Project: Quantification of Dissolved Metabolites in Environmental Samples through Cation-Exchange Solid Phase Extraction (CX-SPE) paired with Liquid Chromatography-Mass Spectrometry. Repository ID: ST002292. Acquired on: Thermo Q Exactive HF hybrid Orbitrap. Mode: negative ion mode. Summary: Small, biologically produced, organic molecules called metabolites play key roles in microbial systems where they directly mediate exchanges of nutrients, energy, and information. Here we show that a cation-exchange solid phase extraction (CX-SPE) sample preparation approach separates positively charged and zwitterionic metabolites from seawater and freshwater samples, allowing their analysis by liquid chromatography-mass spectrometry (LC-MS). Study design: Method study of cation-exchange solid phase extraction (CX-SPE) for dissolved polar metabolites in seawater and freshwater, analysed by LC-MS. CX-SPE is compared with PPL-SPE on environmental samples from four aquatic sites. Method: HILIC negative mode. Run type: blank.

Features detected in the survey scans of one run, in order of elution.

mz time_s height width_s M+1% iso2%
227.584 451 4.6e4 23 - -
61.009 451 4.5e4 32 - -
140.986 452 2.5e5 82 - -
111.019 452 1.1e5 19 - -
195.496 453 3.4e5 18 - -
133.051 453 1.8e5 14 - -
122.035 453 1.6e5 7 - -
135.067 453 9.5e4 15 - -
140.046 453 4.9e4 8 - -
151.062 453 4.5e4 6 - -
114.019 454 3.2e5 14 - -
167.053 454 1.5e5 37 - -
166.018 454 1.2e5 14 - -
195.992 454 1.9e5 14 - -
134.864 454 8.1e4 57 - -
138.004 454 4.8e4 13 - -
160.018 455 7.8e4 14 - -
178.997 455 6.3e4 15 - -
204.487 455 5.1e4 16 - -
149.060 456 2.9e5 13 10 -
114.935 456 2.8e5 20 - -
203.999 456 2.0e5 15 - -
255.026 456 2.0e5 13 - -
228.034 456 1.6e5 15 - -
215.021 456 6.8e4 12 - -
243.088 456 5.6e4 35 - -
156.056 456 4.8e4 9 - -
94.963 457 5.3e4 25 - -
103.039 458 1.2e5 18 - -
160.000 458 5.5e4 10 - -
213.023 458 4.2e4 6 - -
128.035 459 3.1e5 25 - -
124.991 459 1.9e5 10 - -
189.491 459 5.8e4 13 - -
210.989 460 5.4e4 13 - -
144.066 462 1.1e5 23 - -
210.018 462 4.2e4 12 - -
122.035 463 1.7e5 4 - -
90.009 463 1.2e5 4 - -
161.083 463 7.5e4 24 - -
89.014 463 7.4e4 5 - -
174.078 463 6.1e4 7 - -
112.039 463 6.1e4 31 - -
79.956 464 2.8e5 11 - -
190.002 464 2.6e5 16 28 -
191.997 464 9.5e4 12 - -
130.050 465 1.6e5 19 - -
194.502 465 1.2e5 13 - -
146.045 465 6.0e4 17 - -
221.082 465 5.5e4 41 - -
94.962 465 4.7e4 30 - -
149.986 466 8.6e4 10 - -
144.030 466 6.7e4 18 - -
93.034 467 3.0e5 13 - -
167.053 467 1.5e5 16 - -
223.509 467 5.6e4 19 - -
126.019 467 5.4e4 7 - -
152.002 468 1.4e5 10 - -
123.970 468 9.6e4 13 - -
94.029 468 9.4e4 18 - -
122.035 469 1.3e5 4 - -
185.105 471 4.8e4 10 - -
223.007 472 1.7e5 17 - -
93.972 472 6.9e4 12 - -
209.010 472 6.4e4 14 - -
371.220 473 7.0e4 9 - -
194.973 474 9.7e4 9 - -
211.997 474 6.7e4 19 - -
212.131 474 4.2e4 11 - -
384.080 474 6.7e4 9 - -
114.935 475 2.1e5 11 - -
167.053 475 1.3e5 8 - -
109.051 475 6.1e4 13 - -
61.027 475 5.3e4 16 - -
395.091 475 4.8e4 24 - -
194.013 475 4.7e4 10 - -
169.025 475 4.3e4 32 - -
136.051 476 2.6e5 6 - -
133.051 476 2.1e5 11 - -
122.035 476 1.8e5 5 - -
138.019 476 1.3e5 33 - -
135.067 476 9.5e4 6 - -
202.073 476 8.4e4 10 - -
184.999 476 7.3e4 14 - -
162.078 476 7.3e4 12 - -
116.024 476 6.8e4 11 - -
168.992 476 6.7e4 19 - -
61.036 476 5.0e4 12 - -
200.057 476 4.9e4 9 - -
148.062 476 4.7e4 16 - -
76.987 477 4.8e4 14 - -
79.956 479 2.7e5 8 - -
165.010 479 4.6e4 23 - -
227.579 479 4.2e4 51 - -
61.002 480 1.7e5 8 - -
188.004 480 9.2e4 12 - -
155.984 480 6.1e4 22 - -
310.131 480 5.0e4 52 - -
68.013 481 3.0e5 16 - -
122.035 481 2.1e5 9 - -
